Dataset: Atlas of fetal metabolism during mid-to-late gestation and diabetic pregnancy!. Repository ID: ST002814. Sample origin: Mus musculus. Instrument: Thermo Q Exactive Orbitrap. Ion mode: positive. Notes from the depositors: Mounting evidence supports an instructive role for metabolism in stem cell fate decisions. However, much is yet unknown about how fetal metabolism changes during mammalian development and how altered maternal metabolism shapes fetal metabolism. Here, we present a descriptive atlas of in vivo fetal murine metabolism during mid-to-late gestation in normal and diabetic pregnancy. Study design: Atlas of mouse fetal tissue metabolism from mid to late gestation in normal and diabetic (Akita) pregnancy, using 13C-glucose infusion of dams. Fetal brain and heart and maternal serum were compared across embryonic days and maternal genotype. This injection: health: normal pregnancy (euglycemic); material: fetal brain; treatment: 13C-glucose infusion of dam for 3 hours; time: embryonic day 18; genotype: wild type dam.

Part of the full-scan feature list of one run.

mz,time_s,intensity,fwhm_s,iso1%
189.1690,658,3.3e4,24,-
342.0054,658,3.0e4,34,-
189.0902,658,2.5e4,24,-
344.0122,658,2.3e4,27,38
250.0372,658,2.1e4,58,-
343.0086,658,2.0e4,31,-
189.2279,658,1.9e4,21,-
189.1768,658,1.9e4,20,-
363.9874,658,1.5e4,24,-
369.0040,658,1.1e4,28,-
192.1589,658,1.1e4,146,-
193.0013,658,9.9e3,111,-
364.9903,658,8.1e3,17,-
205.0343,658,7.7e3,41,-
250.1793,658,7.5e3,34,-
300.2007,658,7.3e3,104,-
103.0868,661,1.9e5,27,-
483.9901,661,1.8e5,28,9
298.1862,661,1.3e5,31,12
505.9567,661,4.3e4,28,-
190.1565,661,3.7e4,24,-
322.9913,661,3.0e4,31,-
347.0221,661,2.5e4,31,-
340.0617,661,2.4e4,28,-
546.9846,661,2.3e4,28,-
218.9835,661,2.2e4,149,-
527.0321,661,2.1e4,20,-
505.9729,661,1.9e4,28,-
332.0524,661,1.4e4,140,-
233.1488,661,1.4e4,20,-
144.1379,661,1.3e4,34,-
208.1903,661,9.9e3,124,-
299.3044,661,8.7e3,104,-
190.1433,661,7.0e3,48,-
306.0919,665,1.1e5,17,11
306.0743,665,8.1e4,20,-
372.0337,665,4.9e4,24,-
328.0738,665,4.3e4,17,-
212.0720,665,3.4e4,17,-
189.1675,665,2.5e4,24,-
522.9861,665,2.0e4,24,-
189.1407,665,1.7e4,17,-
133.0905,665,1.3e4,17,-
189.1911,665,1.2e4,20,-
173.1281,665,8.9e3,100,-
402.2253,668,1.7e4,24,-
527.9388,668,1.6e4,28,-
213.1200,668,1.2e4,21,-
161.1027,668,1.1e4,17,-
240.9243,668,1.1e4,97,-
260.0096,668,9.8e3,90,-
220.1322,668,9.3e3,77,-
216.1225,668,7.9e3,73,-
112.0870,672,1.8e5,80,6
344.1836,672,7.7e4,24,17
155.0786,672,5.5e4,28,-
464.0796,672,4.3e4,17,45
134.0940,672,2.5e4,28,-
387.1384,672,1.9e4,28,-
466.0861,672,1.4e4,14,-
137.1101,672,1.2e4,18,-
70.0657,672,1.2e4,24,-
424.1004,675,4.4e4,21,-
136.1069,675,3.3e4,28,-
163.1072,675,3.1e4,28,-
133.0916,675,2.3e4,24,-
133.0555,675,2.1e4,17,-
133.0927,675,1.9e4,14,-
177.0605,675,1.6e4,24,-
714.7245,675,1.2e4,28,-
154.9897,675,1.1e4,114,-
214.6460,675,9.0e3,21,-
195.0585,675,7.9e3,14,-
288.2520,675,7.8e3,49,-
183.9743,675,6.8e3,60,-
119.0807,675,5.8e3,14,-
211.1688,675,5.6e3,32,-
143.0482,679,9.1e3,60,-
166.1433,679,6.3e3,35,-
340.0178,682,1.3e4,14,-
434.1393,682,1.1e4,14,-
158.9216,682,1.1e4,97,-
134.0808,682,1.0e4,133,-
262.9061,686,1.0e4,83,-
100.1123,689,1.2e5,46,8
142.9477,689,8.8e4,101,-
185.1280,689,3.8e4,28,18
212.0564,689,3.7e4,28,-
354.0345,689,1.4e4,87,-
112.0757,689,6.5e3,28,-
279.0922,689,6.4e3,80,-
369.2482,693,1.8e5,28,17
341.0020,693,1.3e5,25,-
358.0285,693,1.0e5,25,-
362.9838,693,7.0e4,21,-
203.0060,693,4.0e4,94,-
179.1280,693,3.7e4,28,-
406.1442,693,2.2e4,17,-
217.9494,693,1.9e4,87,-
384.9658,693,1.7e4,28,-
604.0858,693,1.1e4,14,-
232.1645,693,9.2e3,14,-
277.0938,693,8.7e3,63,-
157.0280,693,8.7e3,94,-
169.0854,693,7.3e3,76,-
287.2206,693,7.0e3,38,-
299.2570,693,6.7e3,45,-
205.0037,693,6.7e3,56,-
357.2482,696,1.7e5,28,18
598.0660,696,9.2e4,21,28
603.0223,696,2.8e4,21,-
405.0082,696,2.1e4,21,-
601.0761,696,1.1e4,14,-
625.0038,696,1.1e4,14,-
422.0345,696,9.5e3,14,-
174.1596,696,7.4e3,21,-
403.9975,696,6.4e3,14,-
226.1793,696,5.5e3,42,-
314.1780,696,5.2e3,49,-
144.1015,700,4.0e4,35,-
218.1494,700,9.6e3,21,-
415.2095,700,7.4e3,42,-
284.2936,700,6.2e3,70,-
231.1430,700,5.7e3,31,-
249.1953,700,5.1e3,35,-
206.1387,700,5.0e3,31,-
372.2148,703,1.6e5,25,13
523.9961,703,1.1e5,32,13
183.1099,703,6.3e4,25,-
563.9756,703,3.4e4,28,21
162.1251,703,2.2e4,25,-
562.9917,703,1.9e4,32,-
281.0862,703,1.3e4,17,-
581.0025,703,1.2e4,31,-
567.9600,703,7.5e3,21,-
190.1311,703,6.8e3,18,-
118.0724,703,6.2e3,63,-
197.1530,703,5.8e3,49,-
205.0920,707,2.9e4,25,-
188.1388,707,2.8e4,24,-
545.9795,707,2.4e4,24,-
243.1570,707,1.8e4,25,-
586.9921,707,1.7e4,28,-
203.9552,707,1.5e4,63,-
291.0676,707,1.3e4,80,-
585.9576,707,1.2e4,32,-
161.1818,707,1.2e4,21,-
161.1338,707,1.1e4,17,-
545.9626,707,1.0e4,28,-
223.0896,707,1.0e4,21,-
290.0335,707,9.5e3,56,-
221.0166,707,9.4e3,66,-
180.9035,707,8.6e3,70,-
621.6931,707,8.2e3,56,-
116.1070,707,8.1e3,39,-
128.1068,707,7.7e3,97,-
164.1358,707,6.9e3,24,-
140.0209,707,6.6e3,38,-
207.1334,707,6.3e3,21,-
198.9427,707,5.6e3,49,-
172.1691,707,5.5e3,38,-
242.9985,710,1.7e4,84,-
163.0323,710,1.6e4,83,-
162.9286,710,1.5e4,76,-
254.1603,710,1.1e4,35,-
185.9898,710,1.1e4,101,-
205.1178,710,8.3e3,56,-
190.1433,710,6.9e3,28,-
160.1076,714,1.2e4,52,-
136.9495,714,7.0e3,52,-
186.9436,717,2.4e4,59,-
201.9722,717,1.8e4,84,-
274.0560,717,1.5e4,70,-
487.2113,717,1.3e4,25,-
319.1597,717,1.0e4,31,-
239.9315,717,9.8e3,76,-
186.9113,717,6.8e3,45,-
196.1173,717,6.6e3,28,-
274.9930,717,5.1e3,17,-
325.1592,721,8.9e4,28,14
164.9296,721,4.0e4,84,-
122.0062,721,3.2e4,80,-
261.1200,721,3.0e4,97,-
120.9721,721,2.6e4,70,-
256.0580,721,2.5e4,73,-
347.1409,721,2.3e4,31,-
223.9537,721,2.0e4,70,-
168.9455,721,1.8e4,63,-
220.9243,721,1.8e4,84,-
222.9201,721,1.3e4,66,-
219.9824,721,1.1e4,63,-
405.1980,721,1.1e4,80,-
212.0328,721,1.1e4,80,-
244.0326,721,8.0e3,70,-
297.9593,721,7.5e3,28,-
296.0503,721,4.9e3,21,-
128.9533,724,4.6e4,83,-
144.9270,724,2.0e4,76,-
202.9210,724,1.4e4,73,-
203.0521,724,1.3e4,76,-
